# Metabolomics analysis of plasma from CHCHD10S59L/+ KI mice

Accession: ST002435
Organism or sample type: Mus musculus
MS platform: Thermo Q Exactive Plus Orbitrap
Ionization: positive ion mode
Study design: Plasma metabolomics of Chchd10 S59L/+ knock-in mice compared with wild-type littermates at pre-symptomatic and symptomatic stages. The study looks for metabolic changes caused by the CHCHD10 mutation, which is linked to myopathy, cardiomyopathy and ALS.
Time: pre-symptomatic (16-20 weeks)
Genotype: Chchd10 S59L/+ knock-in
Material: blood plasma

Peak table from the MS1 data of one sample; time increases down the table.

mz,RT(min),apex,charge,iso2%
590.311,10.55,1.3e6,1,-
261.145,10.56,5.5e5,-,-
72.082,10.57,5.8e5,1,-
508.305,10.58,1.2e6,1,-
61.041,10.58,5.2e5,-,-
265.016,10.58,4.3e5,-,-
130.050,10.58,4.0e5,-,-
88.076,10.58,1.6e6,-,-
144.982,10.58,6.5e5,-,-
265.155,10.58,3.7e5,1,-
592.326,10.60,9.5e5,1,-
614.311,10.60,3.7e5,1,-
242.000,10.61,3.6e5,-,-
74.097,10.63,8.4e5,-,-
190.119,10.63,5.1e5,1,-
548.300,10.64,7.3e5,1,-
123.041,10.65,3.9e5,-,-
192.062,10.68,1.3e6,1,17
128.020,10.69,2.4e6,-,-
102.056,10.69,9.6e5,-,-
152.036,10.69,1.2e6,-,-
590.310,10.70,1.2e6,1,-
169.046,10.70,1.1e6,1,-
152.039,10.70,4.8e5,-,-
201.124,10.70,6.6e5,1,-
138.055,10.72,2.5e6,1,-
166.087,10.72,1.7e6,1,-
179.005,10.72,7.5e5,1,-
566.310,10.72,6.5e5,1,-
102.092,10.73,4.2e5,-,-
130.050,10.73,8.3e5,-,-
215.140,10.74,4.6e5,-,-
244.078,10.75,5.4e5,1,-
239.099,10.76,6.6e5,-,-
113.071,10.77,1.7e6,-,-
574.314,10.77,1.5e6,1,-
70.066,10.77,1.2e6,-,-
590.287,10.77,7.0e5,1,9
534.320,10.77,4.1e5,1,-
214.059,10.77,1.3e6,-,-
373.169,10.77,5.1e5,1,-
510.320,10.77,3.5e5,-,-
114.056,10.78,6.2e5,-,-
115.087,10.78,4.7e5,-,-
187.145,10.78,1.2e6,1,-
167.082,10.78,6.5e5,-,-
72.082,10.80,5.5e5,-,-
230.150,10.82,5.8e5,1,-
114.092,10.82,4.7e5,-,-
86.061,10.84,9.0e5,-,-
278.081,10.85,1.1e6,1,5
119.090,10.88,7.9e5,-,-
178.087,10.89,7.8e5,1,-
185.129,10.92,7.9e5,1,-
614.348,10.96,1.7e6,2,-
490.819,10.96,4.0e5,1,-
128.020,10.97,1.3e6,-,-
229.119,10.97,4.2e5,-,-
145.097,10.98,1.1e6,-,-
83.061,10.98,1.2e6,-,-
550.315,10.98,7.2e5,1,-
151.116,10.98,4.7e5,-,-
258.145,10.99,3.6e5,-,-
482.253,10.99,6.1e5,1,-
305.135,10.99,4.3e5,-,-
342.140,10.99,2.2e6,-,-
162.076,10.99,1.3e6,-,-
319.151,10.99,1.2e6,-,-
568.326,10.99,5.5e5,-,-
260.125,10.99,4.6e5,-,-
279.171,10.99,3.5e5,-,-
145.097,11.00,2.6e6,-,-
280.079,11.00,1.7e6,1,16
106.087,11.00,1.5e6,-,-
249.109,11.00,9.7e5,-,-
61.041,11.00,6.4e5,-,-
594.342,11.00,5.4e5,-,-
188.036,11.00,4.6e5,-,-
200.075,11.00,5.9e5,-,-
616.327,11.00,4.2e5,1,-
130.074,11.00,3.9e5,-,-
671.203,11.01,1.7e6,1,17
566.311,11.01,1.1e6,1,-
455.127,11.01,8.2e5,1,27
800.131,11.01,5.5e5,1,37
60.045,11.01,5.0e5,-,-
203.103,11.01,4.1e5,-,-
262.140,11.01,4.1e5,-,-
110.009,11.01,1.4e6,-,-
471.114,11.01,1.0e6,1,-
285.058,11.01,6.8e5,1,-
151.023,11.01,4.2e5,-,-
88.040,11.01,3.4e5,-,-
75.027,11.02,1.6e6,-,-
234.098,11.02,1.3e6,-,-
487.077,11.02,7.3e5,1,-
114.092,11.02,6.2e5,-,-
252.108,11.02,3.9e5,-,-
74.024,11.02,2.6e6,-,-
564.295,11.02,1.3e6,1,-
